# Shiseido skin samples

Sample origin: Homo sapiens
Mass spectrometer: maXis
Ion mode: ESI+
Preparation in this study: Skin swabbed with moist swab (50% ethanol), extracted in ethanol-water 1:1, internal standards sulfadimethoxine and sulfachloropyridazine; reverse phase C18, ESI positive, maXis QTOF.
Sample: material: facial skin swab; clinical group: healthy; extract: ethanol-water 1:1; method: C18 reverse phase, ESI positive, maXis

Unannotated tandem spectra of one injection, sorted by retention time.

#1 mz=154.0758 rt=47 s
m/z 104.9754 <128>; 105.0405 <182>; 105.0924 <35>; 114.0436 <693>; 125.0007 <159>; 133.0154 <66>; 133.0544 <186>; 137.1097 <157>; 151.0261 <250>; 154.0772 <1000>

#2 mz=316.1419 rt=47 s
m/z 123.0801 <285>; 157.0879 <278>; 179.9485 <238>; 183.1084 <268>; 198.8854 <272>; 202.1150 <332>; 219.0802 <188>; 228.1199 <1000>; 228.1540 <289>; 229.1209 <295>; 255.0975 <248>; 267.9763 <295>; 278.8792 <131>; 298.1828 <342>

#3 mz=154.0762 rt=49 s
m/z 87.0277 <107>; 96.0346 <104>; 96.0473 <50>; 105.0389 <205>; 112.9909 <51>; 114.9815 <14>; 115.0033 <35>; 118.0935 <38>; 133.0198 <120>; 134.0533 <47>; 135.0997 <48>; 144.0241 <61>; 151.0260 <122>; 154.0767 <1000>

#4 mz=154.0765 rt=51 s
m/z 87.0274 <44>; 96.0330 <50>; 105.0394 <207>; 114.0449 <106>; 116.0100 <28>; 117.0102 <17>; 125.0505 <54>; 133.0157 <116>; 133.0364 <29>; 134.0610 <120>; 136.1025 <24>; 146.9991 <19>; 151.0324 <58>; 154.0758 <1000>

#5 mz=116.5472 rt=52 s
m/z 105.5433 <647>; 114.0479 <1000>; 115.0084 <611>; 116.5477 <885>

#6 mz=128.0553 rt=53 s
m/z 96.0321 <489>; 105.0390 <330>; 106.0408 <155>; 114.0445 <1000>; 115.0151 <401>; 126.0518 <58>

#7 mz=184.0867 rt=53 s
m/z 111.0646 <271>; 113.0412 <337>; 117.0388 <587>; 126.0444 <922>; 136.0563 <337>; 141.9359 <141>; 142.9651 <188>; 159.9505 <172>; 159.9723 <355>; 162.0140 <251>; 164.9646 <185>; 165.0982 <227>; 177.9765 <389>; 184.0835 <1000>

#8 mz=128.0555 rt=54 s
m/z 96.0341 <139>; 105.0379 <589>; 111.0475 <114>; 114.0448 <1000>; 115.0043 <76>; 118.0075 <110>

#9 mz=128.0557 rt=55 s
m/z 96.0315 <241>; 105.0408 <680>; 114.0417 <1000>; 115.0057 <133>; 117.0506 <286>; 118.9420 <136>; 122.0193 <210>; 126.0544 <204>

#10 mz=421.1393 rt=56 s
m/z 127.1458 <119>; 157.0801 <272>; 173.0449 <112>; 191.0630 <178>; 193.0555 <461>; 209.0661 <143>; 211.0681 <531>; 217.1029 <255>; 259.0482 <162>; 287.0457 <479>; 289.2527 <118>; 305.0533 <1000>; 307.1375 <132>; 421.1339 <253>

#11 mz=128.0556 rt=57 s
m/z 87.0310 <514>; 96.0319 <1000>; 105.0390 <667>; 111.0399 <71>; 114.0493 <867>; 115.0066 <557>; 123.0495 <567>; 126.0529 <681>

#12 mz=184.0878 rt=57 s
m/z 95.0276 <241>; 99.9493 <136>; 114.0451 <175>; 124.9513 <149>; 126.0435 <1000>; 126.0918 <118>; 135.0494 <314>; 142.1214 <107>; 144.0260 <139>; 153.0367 <152>; 159.9707 <149>; 162.0107 <126>; 177.9778 <448>; 181.0405 <129>
